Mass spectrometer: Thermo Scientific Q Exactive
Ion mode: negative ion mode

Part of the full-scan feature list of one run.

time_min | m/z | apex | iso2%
17.68 | 141.070 | 4.4e6 | -
17.68 | 106.041 | 1.9e6 | -
17.69 | 204.970 | 6.8e6 | 1
17.69 | 270.942 | 2.7e6 | -
17.69 | 310.935 | 1.4e6 | -
17.69 | 200.955 | 6.8e5 | -
17.70 | 162.960 | 2.3e6 | -
17.70 | 244.963 | 5.7e5 | -
17.70 | 376.907 | 5.2e5 | -
17.70 | 294.904 | 4.8e5 | -
17.72 | 260.976 | 2.1e6 | -
17.73 | 228.932 | 1.2e6 | -
17.73 | 188.939 | 8.2e5 | -
17.73 | 126.905 | 7.0e5 | -
17.74 | 100.986 | 5.6e5 | -
17.75 | 176.984 | 1.8e6 | -
17.76 | 178.973 | 4.7e6 | -
17.76 | 141.071 | 2.3e6 | -
17.83 | 140.964 | 1.8e6 | -
17.89 | 140.964 | 1.2e6 | -
17.96 | 140.964 | 7.8e5 | -
17.96 | 141.071 | 6.6e5 | -
17.98 | 140.963 | 8.4e5 | -
17.99 | 146.966 | 2.3e6 | -
18.05 | 141.071 | 5.7e5 | -
18.08 | 227.101 | 1.9e6 | -
18.08 | 141.070 | 5.7e5 | -
18.12 | 255.107 | 8.7e5 | -
18.12 | 140.963 | 5.4e5 | -
18.13 | 141.070 | 5.1e5 | -
18.13 | 145.098 | 2.2e7 | -
18.13 | 154.062 | 1.6e6 | -
18.14 | 173.104 | 1.1e7 | -
18.14 | 146.101 | 1.5e6 | -
18.14 | 140.964 | 5.3e5 | -
18.17 | 131.083 | 3.4e6 | -
18.17 | 174.108 | 7.6e5 | -
18.35 | 186.125 | 4.5e5 | -
